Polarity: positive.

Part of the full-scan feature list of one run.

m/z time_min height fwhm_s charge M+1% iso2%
595.157 4.26 4.4e3 4 1 35 10
433.106 4.26 8.6e2 3 1 23 7
236.176 4.34 5.8e2 4 - - -
399.118 4.46 3.4e2 3 1 26 -
237.066 4.47 3.5e2 3 - - -
160.074 4.47 3.4e2 5 1 16 -
207.135 4.55 2.2e2 4 1 19 -
933.262 4.57 2.7e2 4 1 45 17
579.161 4.61 4.6e3 4 1 36 10
433.101 4.61 2.5e3 5 - - -
434.112 4.61 7.7e2 4 1 22 -
632.075 4.61 2.0e2 3 1 38 -
528.053 4.61 1.9e2 4 - - -
674.105 4.61 1.7e2 5 1 41 -
460.117 4.70 2.4e2 4 1 24 -
441.131 4.79 2.0e2 4 1 22 -
436.177 4.79 1.7e2 4 - - -
512.198 4.88 2.4e2 4 1 30 14
703.146 4.89 1.7e2 4 - - -
207.049 4.90 1.5e3 3 - - -
340.072 4.90 6.9e2 5 - - -
1075.161 4.90 6.5e2 4 1 56 33
735.080 4.90 5.9e2 4 1 32 27
341.079 4.90 3.7e2 4 1 18 -
1045.196 4.90 3.5e2 4 1 44 18
1415.242 4.90 3.4e2 3 1 55 30
698.186 4.90 3.0e2 4 1 44 -
207.414 4.90 2.4e2 3 - - -
225.074 4.90 2.0e2 5 - - -
207.477 4.90 1.6e2 3 - - -
647.118 4.90 1.1e3 5 1 33 10
208.070 4.90 4.9e2 5 - - -
1074.148 4.90 2.8e2 4 - - -
175.036 4.90 2.4e2 5 - - -
323.071 4.90 2.1e2 4 - - -
705.120 4.91 2.5e2 4 - - -
325.052 4.91 2.2e2 5 1 21 -
392.039 4.91 1.7e2 5 - - -
947.275 4.96 4.7e2 5 1 51 19
734.072 4.97 2.1e2 4 - - -
207.055 4.98 1.1e3 5 - - -
358.109 4.98 3.7e2 4 - - -
435.021 4.98 2.5e2 4 - - -
395.002 4.99 2.1e2 5 - - -
801.218 5.15 4.0e2 5 1 46 14
384.146 5.20 1.6e2 5 - - -
222.095 5.21 3.0e2 5 - - -
437.056 5.22 1.6e2 5 1 31 19
575.169 5.42 3.4e2 6 1 38 11
202.122 5.71 3.6e2 7 - - -
369.111 5.72 3.7e2 8 1 19 -
451.072 5.89 3.7e2 8 1 30 16
236.109 5.90 8.3e2 8 1 17 12
398.161 5.90 5.1e2 8 1 25 12
532.037 5.90 2.1e2 8 1 33 -
138.126 5.90 1.6e2 8 1 12 -
202.124 5.92 1.6e2 9 1 17 -
619.267 5.94 1.6e2 5 1 39 23
543.200 6.33 2.2e2 11 - - -
647.263 6.66 3.0e2 13 1 39 15
158.960 7.84 2.7e2 368 - - -
404.203 8.90 2.3e2 11 1 26 -
387.172 8.91 1.3e3 25 1 30 7
105.069 8.92 1.6e2 20 1 11 -
418.217 8.95 2.8e2 37 - - -
282.273 14.99 7.7e2 15 1 27 -
111.015 15.30 9.0e2 119 - - -
112.015 15.32 5.6e2 54 - - -
139.987 15.32 3.1e2 57 - - -
100.508 15.32 3.0e2 47 - - -
111.521 15.36 1.9e2 48 - - -
468.416 15.37 1.7e2 6 - - -
184.985 15.43 2.4e2 95 - - -
482.432 15.54 1.8e2 5 - - -
572.465 15.57 1.6e2 4 - - -
482.435 15.58 1.7e2 6 - - -
522.493 15.58 1.7e2 16 - - -
536.509 15.58 1.6e2 17 - - -
548.505 15.59 1.9e2 42 - - -
496.477 15.60 1.6e2 10 - - -
484.383 15.69 1.9e2 38 - - -
454.380 15.69 1.6e2 6 - - -
572.465 15.71 1.8e2 6 - - -
614.499 15.71 1.8e2 14 - - -
524.504 15.71 1.7e2 11 - - -
508.475 15.75 1.7e2 52 - - -
496.465 15.76 1.7e2 5 - - -
522.492 15.76 1.7e2 6 - - -
538.522 15.80 2.0e2 47 - - -
510.487 15.80 1.9e2 17 - - -
552.539 15.80 1.8e2 25 - - -
566.546 15.81 1.6e2 5 - - -
522.486 15.85 1.8e2 3 - - -
477.407 15.85 1.8e2 20 - - -
576.536 15.85 1.7e2 18 - - -
562.520 15.86 1.8e2 40 - - -
520.474 15.86 1.6e2 81 - - -
395.218 15.86 1.8e2 9 1 31 50
534.490 15.86 1.8e2 23 - - -
600.498 15.86 1.6e2 5 - - -
507.454 15.87 1.7e2 33 - - -
496.469 15.87 1.6e2 13 - - -
578.553 15.88 1.6e2 18 1 54 -
526.424 15.89 1.6e2 8 - - -
614.500 15.90 2.0e2 6 - - -
550.520 15.90 2.0e2 53 - - -
580.561 15.92 1.6e2 7 - - -
563.495 15.93 1.7e2 10 - - -
489.397 15.93 1.7e2 9 - - -
578.546 15.94 1.7e2 5 - - -
454.387 15.95 1.8e2 5 - - -
440.358 15.96 2.0e2 24 - - -
564.535 15.96 1.9e2 54 - - -
531.443 15.96 1.7e2 16 - - -
536.505 15.97 1.9e2 41 - - -
503.423 16.00 1.6e2 5 - - -
523.481 16.00 1.6e2 6 - - -
570.465 16.01 2.0e2 25 - - -
526.430 16.01 1.8e2 9 - - -
521.467 16.01 1.6e2 5 - - -
566.551 16.02 1.8e2 20 - - -
578.552 16.02 1.9e2 34 - - -
590.552 16.04 1.6e2 41 - - -
510.486 16.04 1.6e2 11 - - -
522.484 16.05 1.7e2 11 - - -
284.291 16.06 4.0e2 8 1 24 -
310.304 16.07 8.6e2 8 - - -
311.311 16.07 2.5e2 7 - - -
524.500 16.07 1.9e2 24 - - -
658.520 16.07 1.7e2 5 1 59 -
531.418 16.11 3.6e2 9 - - -
529.430 16.11 1.9e2 60 - - -
468.402 16.11 1.7e2 10 - - -
479.422 16.12 1.6e2 28 - - -
536.509 16.13 1.6e2 5 - - -
592.566 16.16 1.7e2 23 - - -
566.556 16.20 1.8e2 7 - - -
563.490 16.21 1.7e2 4 - - -
440.357 16.22 2.2e2 11 - - -
463.393 16.22 1.6e2 18 - - -
591.524 16.22 1.6e2 4 - - -
336.320 16.23 3.0e2 6 1 28 -
531.434 16.23 2.4e2 18 - - -
590.543 16.23 1.8e2 8 - - -
479.419 16.23 1.7e2 10 - - -
580.568 16.23 1.6e2 24 - - -
477.405 16.24 1.8e2 42 - - -
566.547 16.24 1.7e2 15 - - -
475.392 16.24 1.7e2 30 - - -
467.412 16.24 1.7e2 7 - - -
523.470 16.24 1.7e2 6 - - -
548.499 16.24 1.7e2 11 - - -
521.465 16.24 1.7e2 32 - - -
491.423 16.24 1.6e2 54 - - -
578.542 16.25 1.8e2 6 - - -
573.465 16.25 1.7e2 5 - - -
529.424 16.26 2.0e2 7 - - -
600.495 16.27 1.6e2 4 - - -
461.375 16.28 1.7e2 64 - - -
658.519 16.28 1.6e2 13 1 59 -
614.494 16.29 2.1e2 17 - - -
526.428 16.29 1.8e2 8 - - -
487.384 16.29 1.7e2 9 - - -
447.359 16.29 1.6e2 48 - - -
482.419 16.29 2.0e2 16 - - -
537.482 16.29 1.8e2 6 - - -
628.193 16.30 1.9e2 5 1 55 49
592.558 16.30 1.8e2 6 - - -
477.408 16.30 1.7e2 4 - - -
579.515 16.30 1.7e2 10 - - -
493.439 16.30 1.6e2 5 - - -
536.495 16.30 1.6e2 7 - - -
524.491 16.31 1.9e2 5 - - -
489.402 16.31 1.7e2 18 - - -
562.517 16.31 1.6e2 13 - - -
563.489 16.32 1.6e2 8 - - -
521.470 16.32 1.6e2 6 - - -
503.419 16.33 1.8e2 51 - - -
551.487 16.33 1.6e2 7 - - -
697.435 16.35 1.6e2 5 - - -
440.360 16.35 2.4e2 7 - - -
491.415 16.36 1.9e2 10 - - -
572.453 16.36 1.9e2 16 - - -
575.476 16.36 1.8e2 3 - - -
607.287 16.37 2.4e2 5 1 52 -
550.515 16.38 1.8e2 2 - - -
517.435 16.38 1.7e2 65 - - -
604.549 16.38 1.7e2 9 - - -
576.521 16.38 1.6e2 4 - - -
505.437 16.39 1.7e2 31 - - -
475.396 16.39 1.6e2 9 - - -
562.504 16.39 1.6e2 4 - - -
445.322 16.40 1.6e2 4 - - -
441.363 16.41 1.6e2 6 - - -
465.401 16.42 1.8e2 24 - - -
876.665 16.42 1.7e2 8 1 62 -
538.509 16.42 1.6e2 9 - - -
578.539 16.45 1.7e2 7 - - -
832.632 16.47 2.2e2 8 1 51 -
526.430 16.48 1.9e2 36 - - -
